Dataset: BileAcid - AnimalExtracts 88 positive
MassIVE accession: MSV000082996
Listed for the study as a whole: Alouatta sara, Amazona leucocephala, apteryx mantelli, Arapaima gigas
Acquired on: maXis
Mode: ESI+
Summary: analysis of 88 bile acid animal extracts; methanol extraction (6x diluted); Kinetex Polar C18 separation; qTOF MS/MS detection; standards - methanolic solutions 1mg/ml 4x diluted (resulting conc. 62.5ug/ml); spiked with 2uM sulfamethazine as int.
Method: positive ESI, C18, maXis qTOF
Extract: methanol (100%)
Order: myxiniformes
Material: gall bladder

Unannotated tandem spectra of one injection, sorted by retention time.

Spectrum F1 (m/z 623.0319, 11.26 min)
strong (>30%): 540.0049 623.0328
medium (5-30%): 125.9905 287.9444 288.9428 289.9449 292.9356 331.9544 333.9452 351.9615 353.9475 371.9657 373.9568 393.9710 395.9588 413.9751 415.9778 455.9799 457.9845 475.9945 476.9830 477.9908 478.9929 541.0028 558.0225 621.3893
weak (<5%): 188.0071 204.9702 247.9303 263.9505 285.9533 340.3611 352.9461 496.0010 602.0509 620.4579

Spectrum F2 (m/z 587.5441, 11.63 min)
strong (>30%): 587.5479
medium (5-30%): 115.9644 172.9585 221.0879 257.1137 361.2330 435.2462 437.0164

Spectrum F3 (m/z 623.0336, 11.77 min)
strong (>30%): 540.0047 623.0328
medium (5-30%): 167.0327 190.0455 191.9582 210.9218 245.9355 247.9353 269.9390 287.9451 289.9439 290.9251 291.9366 311.9509 321.1193 329.9569 331.9491 351.9546 391.9674 393.1979 393.9682 395.9708 411.9781 413.9742 415.9738 455.9904 457.9851 475.9944 477.9845 541.0095 558.0146 559.0103 602.0330 619.4342 620.4492 621.4209

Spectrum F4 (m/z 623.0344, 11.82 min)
strong (>30%): 455.9867 477.9870 540.0075 558.0213 623.0325
medium (5-30%): 226.9703 269.9951 289.9469 290.9260 292.9381 311.9428 327.9665 331.9525 351.9674 352.0239 352.9400 373.9665 393.9682 413.9770 414.9749 415.9711 457.9807 476.0007 478.9982 541.0075 559.0145 619.4400 620.4369
weak (<5%): 251.0082 328.0012 334.9464 392.0501 416.9513 480.4109 555.4474 621.4316

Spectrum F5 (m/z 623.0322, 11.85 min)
strong (>30%): 477.9922 540.0023 558.0193 623.0327
medium (5-30%): 132.9891 248.9191 250.9125 265.9462 331.9503 332.9332 337.1256 351.9539 352.9459 353.9611 393.9702 411.9761 413.9852 415.9721 416.9553 455.9850 457.9956 476.0009 478.9902 541.0270 621.4008
weak (<5%): 125.9904 209.0894 268.9855 307.9548 308.9363 329.9643 350.2185 370.9687 539.8420 542.0132 560.0346

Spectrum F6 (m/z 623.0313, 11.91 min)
strong (>30%): 475.9932 540.0074 558.0157 623.0308
medium (5-30%): 227.9958 247.9301 269.9426 286.9347 287.9435 288.9258 289.9480 291.9480 309.9551 310.9942 311.2922 311.9416 331.9401 333.9391 349.9615 351.9592 352.9402 371.9691 373.9692 393.9751 395.9662 411.9770 413.9806 414.9838 415.9735 433.9937 455.9866 477.9890 478.9679 541.0078 559.0157 621.4075

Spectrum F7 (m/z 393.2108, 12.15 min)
strong (>30%): 393.2073
medium (5-30%): 269.0700 285.0771 391.1939 391.2326

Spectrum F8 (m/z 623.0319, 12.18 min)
strong (>30%): 540.0050 558.0173 623.0333
medium (5-30%): 289.9435 292.9263 309.9478 329.9579 331.9526 351.9576 353.9612 373.9621 393.9751 395.9673 413.9772 415.9690 455.9891 457.9803 475.9914 477.9909 478.9916 541.0120 559.0207
weak (<5%): 168.0067 190.9746 269.9384 287.9486 290.9286 291.9408 352.0264 354.9402 371.9625 411.9784 416.9529 476.9951 621.4174

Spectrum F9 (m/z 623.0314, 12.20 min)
strong (>30%): 477.9885 540.0059 558.0153 623.0306
medium (5-30%): 158.9643 216.9219 226.9484 287.9500 289.9097 289.9441 291.9402 311.9450 329.9611 331.9521 351.9689 352.9488 353.9561 373.9676 393.9678 413.9764 415.9720 455.9858 457.9823 475.9944 478.9992 540.9966 602.0182 621.4131
weak (<5%): 125.9855 204.9734 274.9296 290.9322 349.9702 416.9579 456.9843 542.0220

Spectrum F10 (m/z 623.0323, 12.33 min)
strong (>30%): 477.9902 540.0063 558.0182 623.0317
medium (5-30%): 274.9332 289.9410 331.9529 351.9589 393.9705 413.9768 415.9735 455.9873 457.9810 475.9946 478.9857 541.0076
weak (<5%): 269.9406 353.9575 395.9668

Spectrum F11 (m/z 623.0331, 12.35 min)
strong (>30%): 477.9879 540.0062 623.0318
medium (5-30%): 289.9432 331.9539 351.9607 353.9549 393.9695 413.9781 415.9739 455.9863 457.9822 475.9944 541.0096 558.0195
weak (<5%): 125.9929 287.9452 291.9380 349.9685 411.9855 416.9641 478.9948

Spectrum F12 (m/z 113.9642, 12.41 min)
strong (>30%): 95.0244 102.9542 107.0610 108.0741

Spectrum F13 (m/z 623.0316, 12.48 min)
strong (>30%): 477.9895 540.0069 558.0171 623.0327
medium (5-30%): 331.9541 351.9598 393.9709 413.9757 415.9730 455.9890 457.9829 475.9946 541.0082
weak (<5%): 269.9372 287.9459 289.9426 290.9297 291.9373 329.9566 373.9648 395.9690 478.9874 559.0208

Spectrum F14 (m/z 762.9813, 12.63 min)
strong (>30%): 540.0068 602.0244 677.9620 695.9782 721.9596 739.9658
medium (5-30%): 221.0240 253.9380 266.9082 282.8822 311.9469 344.8640 432.7809 455.9715 464.7662 477.9836 492.8473 519.9866 541.0094 590.9879 603.0236 622.0350 623.0378 635.9409 675.9601 676.9662 678.9611 693.9601 694.9727 696.9786 701.9556 705.9736 719.9846 722.9598 724.9764 740.9645

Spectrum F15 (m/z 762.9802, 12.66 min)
strong (>30%): 540.0095 602.0231 677.9622 695.9756 721.9495 739.9674
medium (5-30%): 156.8968 248.9030 250.9424 284.9207 304.8954 311.9487 331.9473 347.9498 437.9841 477.9918 502.0139 520.0070 562.6538 564.0103 584.0406 622.0297 655.9587 678.9714 691.9672 693.9645 696.9775 705.9760 711.9865 719.9517 722.9496 723.9960 737.9683 740.9608
weak (<5%): 173.0925 522.0273

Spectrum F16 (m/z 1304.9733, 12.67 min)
strong (>30%): 701.9617 703.9660
medium (5-30%): 622.0272 623.0333 683.9620 685.9489 702.9712 704.9645 705.9883 711.9501 724.9805 726.9820 729.9276 739.9823 1304.9684
weak (<5%): 116.9725 222.1015 226.8970 250.9387 329.9122 351.8846 354.9036 681.9373 684.9566 701.8903 870.1083 1171.8442

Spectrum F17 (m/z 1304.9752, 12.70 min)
strong (>30%): 701.9584 703.9575 1304.9779
medium (5-30%): 314.8781 622.0349 683.9515 685.9434 702.9669 704.9564 705.9831 711.9724 713.9669 724.9700
weak (<5%): 324.9012 358.9407 506.8226 620.1458 623.0341 726.9745 824.5549 851.9134 858.9002 1131.6945 1185.4293 1209.4792

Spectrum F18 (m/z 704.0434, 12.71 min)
strong (>30%): 644.0137
medium (5-30%): 224.9403 266.9055 277.9372 288.9792 338.8426 488.7009 558.6084 572.7101 582.0092 602.0170 622.0225 639.9762 645.0057 665.9676 685.9664
weak (<5%): 284.9244 415.9683

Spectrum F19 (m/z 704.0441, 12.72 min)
strong (>30%): 644.0134
medium (5-30%): 133.9698 170.9421 284.9136 378.7991 386.0555 479.7240 540.0042 564.7802 582.0134 591.1483 595.3577 602.0237 622.0148 645.0145

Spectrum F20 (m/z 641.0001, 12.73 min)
strong (>30%): 602.0204 622.0285
medium (5-30%): 159.1127 205.0097 206.9723 327.8285 330.8712 381.8405 484.7481 537.6385 546.4409 582.0218 603.0342 610.3807 623.0566 641.0076

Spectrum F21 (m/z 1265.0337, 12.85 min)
strong (>30%): 644.0099
medium (5-30%): 622.0349 645.0154
weak (<5%): 624.0371 646.0143 705.9778 830.8212 866.7823 950.1372 1025.7061 1086.1489

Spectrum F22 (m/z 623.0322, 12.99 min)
strong (>30%): 477.9891 540.0054 558.0176 623.0316
medium (5-30%): 289.9446 331.9543 351.9601 353.9531 393.9702 413.9758 415.9722 455.9871 457.9821 475.9940 478.9873 541.0077
weak (<5%): 333.9488 559.0207

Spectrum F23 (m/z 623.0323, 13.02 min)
strong (>30%): 477.9896 540.0059 558.0163 623.0318
medium (5-30%): 289.9428 331.9553 351.9594 393.9702 413.9765 415.9734 455.9876 457.9839 475.9941 541.0085
weak (<5%): 290.9269 291.9403 353.9545 395.9681 478.9899

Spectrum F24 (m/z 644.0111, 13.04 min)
strong (>30%): 602.0197 644.0126
medium (5-30%): 331.9887 460.9836 517.9910 540.0074 562.0106 563.0144 600.0082 603.0320 622.0250 637.9752

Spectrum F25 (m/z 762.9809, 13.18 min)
strong (>30%): 602.0237 677.9684 695.9750 721.9561 739.9607
medium (5-30%): 457.9922 502.0081 518.0031 540.0085 564.0278 582.0127 603.0363 622.0313 675.9591 676.9681 678.9525 679.9789 693.9617 694.9724 696.9865 705.9733 711.9745 712.9691 719.9581 722.9559 724.0012 740.9448 743.9729

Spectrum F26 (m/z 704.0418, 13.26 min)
strong (>30%): 644.0138
medium (5-30%): 602.0217 623.0291 645.0347
weak (<5%): 603.0176

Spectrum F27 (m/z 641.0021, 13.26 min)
strong (>30%): 602.0178
medium (5-30%): 582.0269 603.0279

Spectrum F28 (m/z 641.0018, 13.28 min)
strong (>30%): 602.0166
medium (5-30%): 185.1041 211.2030 455.9887 540.0076 542.9989 603.0259 637.9754

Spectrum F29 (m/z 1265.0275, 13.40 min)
strong (>30%): 644.0137
medium (5-30%): 622.0252 645.0036 646.0081

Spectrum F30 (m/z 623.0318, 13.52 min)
strong (>30%): 477.9887 540.0056 558.0170 623.0323
medium (5-30%): 289.9434 331.9539 351.9612 393.9711 413.9764 415.9724 455.9875 457.9828 475.9942 541.0103
weak (<5%): 269.9368 287.9470 290.9283 291.9386 329.9573 353.9556 395.9640 559.0205

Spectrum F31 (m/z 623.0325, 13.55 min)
strong (>30%): 477.9893 540.0056 558.0170 623.0319
medium (5-30%): 331.9544 351.9597 393.9706 413.9747 415.9719 455.9873 457.9824 475.9925 541.0084
weak (<5%): 287.9480 289.9420 290.9276 333.9502 353.9535 478.9874

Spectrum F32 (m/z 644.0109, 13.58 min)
strong (>30%): 602.0261 644.0128
medium (5-30%): 268.9750 391.0355 477.9880 599.9529 603.0273 619.9757 637.9785

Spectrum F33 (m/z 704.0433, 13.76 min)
strong (>30%): 644.0109
medium (5-30%): 582.0153 602.0207 645.0225 646.0020 685.9729
weak (<5%): 531.9581

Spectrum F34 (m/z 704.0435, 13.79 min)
strong (>30%): 644.0099
medium (5-30%): 602.0242 603.0192 645.0150 685.9767
weak (<5%): 118.9885 582.0068

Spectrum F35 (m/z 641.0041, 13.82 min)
strong (>30%): 602.0190
medium (5-30%): 372.9478 434.9624 518.0154 538.0047 540.0015 541.0140 603.0170 622.0295 641.0078
